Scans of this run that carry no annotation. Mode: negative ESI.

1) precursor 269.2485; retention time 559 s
                  m/z    Relative intensity
              269.248                   100
              269.204                     5

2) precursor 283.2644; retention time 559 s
                  m/z    Relative intensity
              283.262                   100
              282.252                    73

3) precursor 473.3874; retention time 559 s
                  m/z    Relative intensity
              473.387                   100
              387.275                    23

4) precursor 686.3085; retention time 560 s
                  m/z    Relative intensity
              641.569                    97
              329.289                    47
              312.318                    36
              312.293                   100
              210.984                    34

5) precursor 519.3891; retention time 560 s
                  m/z    Relative intensity
              473.389                   100

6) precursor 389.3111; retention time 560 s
                  m/z    Relative intensity
              330.290                   100
              329.288                    87

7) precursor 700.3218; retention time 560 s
                  m/z    Relative intensity
              642.574                    15
              641.573                    26
              517.294                     9
              516.286                    14
              496.282                    17
              476.271                    18
              456.271                     8
              426.278                     8
              313.299                    16
              313.285                     6
              312.289                   100
              126.905                    10

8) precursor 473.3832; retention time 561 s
                  m/z    Relative intensity
              473.384                   100
              387.277                    24
              219.088                    33

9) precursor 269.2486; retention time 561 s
                  m/z    Relative intensity
              269.248                   100

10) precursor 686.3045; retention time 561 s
                  m/z    Relative intensity
              641.575                   100
              312.291                    47
              126.904                    63

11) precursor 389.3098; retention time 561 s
                  m/z    Relative intensity
              329.288                   100

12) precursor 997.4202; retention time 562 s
                  m/z    Relative intensity
              997.421                   100
              397.133                    11
              126.905                    16

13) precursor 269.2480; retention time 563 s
                  m/z    Relative intensity
              269.249                   100

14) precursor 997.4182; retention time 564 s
                  m/z    Relative intensity
              997.416                   100
              937.587                    13
              869.509                    17

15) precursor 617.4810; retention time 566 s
                  m/z    Relative intensity
              601.448                   100
              532.379                    35
              531.367                    54
              363.186                    75

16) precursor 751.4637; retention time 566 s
                  m/z    Relative intensity
              751.468                   100
              397.051                    18

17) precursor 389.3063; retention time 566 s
                  m/z    Relative intensity
              329.291                   100

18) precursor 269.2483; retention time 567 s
                  m/z    Relative intensity
              269.249                   100

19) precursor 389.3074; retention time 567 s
                  m/z    Relative intensity
              329.291                   100

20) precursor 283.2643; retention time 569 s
                  m/z    Relative intensity
              283.263                   100
              282.247                    30

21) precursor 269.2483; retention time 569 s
                  m/z    Relative intensity
              269.248                   100
              241.882                     3

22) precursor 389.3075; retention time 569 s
                  m/z    Relative intensity
              329.288                   100

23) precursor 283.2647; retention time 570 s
                  m/z    Relative intensity
              283.264                   100
              239.078                    13

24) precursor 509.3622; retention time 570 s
                  m/z    Relative intensity
              377.376                   100

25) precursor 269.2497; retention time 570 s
                  m/z    Relative intensity
              269.249                   100

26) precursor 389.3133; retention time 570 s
                  m/z    Relative intensity
              329.293                   100

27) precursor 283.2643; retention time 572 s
                  m/z    Relative intensity
              283.265                   100
              221.061                    15

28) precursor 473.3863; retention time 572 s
                  m/z    Relative intensity
              473.387                   100
              438.385                    11

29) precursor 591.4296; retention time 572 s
                  m/z    Relative intensity
              591.430                   100
              533.349                    23
              349.210                    25
              257.213                    72
              241.219                    47
              161.101                    32
              116.928                    32

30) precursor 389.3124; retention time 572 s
                  m/z    Relative intensity
              329.291                   100

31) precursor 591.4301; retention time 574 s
                  m/z    Relative intensity
              591.431                   100
              533.354                    41
              241.217                    31

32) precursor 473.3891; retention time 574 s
                  m/z    Relative intensity
              473.385                   100
              219.088                    34

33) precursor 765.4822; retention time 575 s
                  m/z    Relative intensity
              765.482                   100

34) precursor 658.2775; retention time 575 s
                  m/z    Relative intensity
              284.262                   100

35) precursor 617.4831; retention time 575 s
                  m/z    Relative intensity
              617.485                    37
              603.444                    19
              602.446                    31
              601.445                   100
              532.375                    26
              531.374                    45
              531.366                    37
              409.196                    21
              364.185                    37
              363.185                    86

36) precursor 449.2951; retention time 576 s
                  m/z    Relative intensity
              434.269                    31
              433.263                   100
              364.183                    29
              363.186                    79

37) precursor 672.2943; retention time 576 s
                  m/z    Relative intensity
              488.254                    22
              448.242                    24
              284.995                    24
              284.260                   100

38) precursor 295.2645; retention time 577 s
                  m/z    Relative intensity
              295.264                   100

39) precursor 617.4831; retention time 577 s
                  m/z    Relative intensity
              617.487                    21
              603.454                    15
              602.449                    29
              601.452                    44
              532.378                    32
              531.375                    57
              364.189                    22
              363.183                   100

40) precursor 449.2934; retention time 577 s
                  m/z    Relative intensity
              434.266                    28
              433.262                    56
              364.185                    43
              363.182                   100

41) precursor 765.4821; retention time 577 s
                  m/z    Relative intensity
              765.482                   100
              529.246                     1

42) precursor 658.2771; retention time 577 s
                  m/z    Relative intensity
              284.262                   100

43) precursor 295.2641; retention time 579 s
                  m/z    Relative intensity
              295.266                   100
              237.110                     9

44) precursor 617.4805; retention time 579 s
                  m/z    Relative intensity
              617.485                    65
              602.457                    71
              601.454                    65
              601.435                    62
              538.362                    17
              532.374                   100
              531.378                    23
              364.183                    21
              363.186                    78
              256.237                    17

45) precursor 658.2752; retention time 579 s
                  m/z    Relative intensity
              468.252                   100
              195.068                   100

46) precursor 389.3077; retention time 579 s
                  m/z    Relative intensity
              329.291                   100

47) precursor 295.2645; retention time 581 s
                  m/z    Relative intensity
              295.264                   100

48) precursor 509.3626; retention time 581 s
                  m/z    Relative intensity
              493.217                   100

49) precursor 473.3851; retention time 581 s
                  m/z    Relative intensity
              473.386                   100
              457.352                    34

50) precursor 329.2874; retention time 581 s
                  m/z    Relative intensity
              329.288                   100
              313.259                    10

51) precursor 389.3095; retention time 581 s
                  m/z    Relative intensity
              107.084                   100

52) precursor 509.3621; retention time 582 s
                  m/z    Relative intensity
              509.419                   100
              509.390                    40
              509.266                    57

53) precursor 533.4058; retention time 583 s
                  m/z    Relative intensity
              475.389                     6
              475.375                     6
              474.388                    44
              474.358                     7
              473.385                   100
              457.360                     4
              126.906                    17

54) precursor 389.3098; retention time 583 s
                  m/z    Relative intensity
              329.285                   100

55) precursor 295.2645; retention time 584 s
                  m/z    Relative intensity
              295.265                   100
              238.913                     3

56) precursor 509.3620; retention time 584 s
                  m/z    Relative intensity
              126.908                   100

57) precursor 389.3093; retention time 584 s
                  m/z    Relative intensity
              329.288                   100
              295.262                    47

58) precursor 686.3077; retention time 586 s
                  m/z    Relative intensity
              642.583                    67
              641.568                   100
              312.291                    85
              130.938                    44

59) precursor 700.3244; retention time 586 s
                  m/z    Relative intensity
              642.585                    21
              642.571                    26
              642.553                    11
              641.572                   100
              516.290                    19
              496.282                    24
              476.274                    12
              456.268                    17
              436.263                    12
              426.280                    16
              313.298                    12
              312.290                    91
              309.963                    13
              143.032                    11
              126.904                    16

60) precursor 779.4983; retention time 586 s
                  m/z    Relative intensity
              779.500                   100

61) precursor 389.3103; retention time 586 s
                  m/z    Relative intensity
              329.289                   100

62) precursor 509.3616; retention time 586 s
                  m/z    Relative intensity
              363.179                   100

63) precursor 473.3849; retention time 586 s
                  m/z    Relative intensity
              473.386                   100
              219.088                    25

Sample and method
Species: Asparagopsis taxiformis
Mass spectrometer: Bruker timsTOF
Preparation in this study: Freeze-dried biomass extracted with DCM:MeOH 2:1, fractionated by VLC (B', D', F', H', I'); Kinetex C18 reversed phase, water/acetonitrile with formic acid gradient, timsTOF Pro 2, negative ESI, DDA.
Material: gametophyte thalli
Time: Fall
Sampling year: 2021
Run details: site: Bat galim; month: 10
Data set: Seasonal Signatures in Asparagopsis taxiformis (Rhodophyta) Holobiont: Linking Epiphytic Microbial Communities, Metabolite Profiles, and Bioactivity
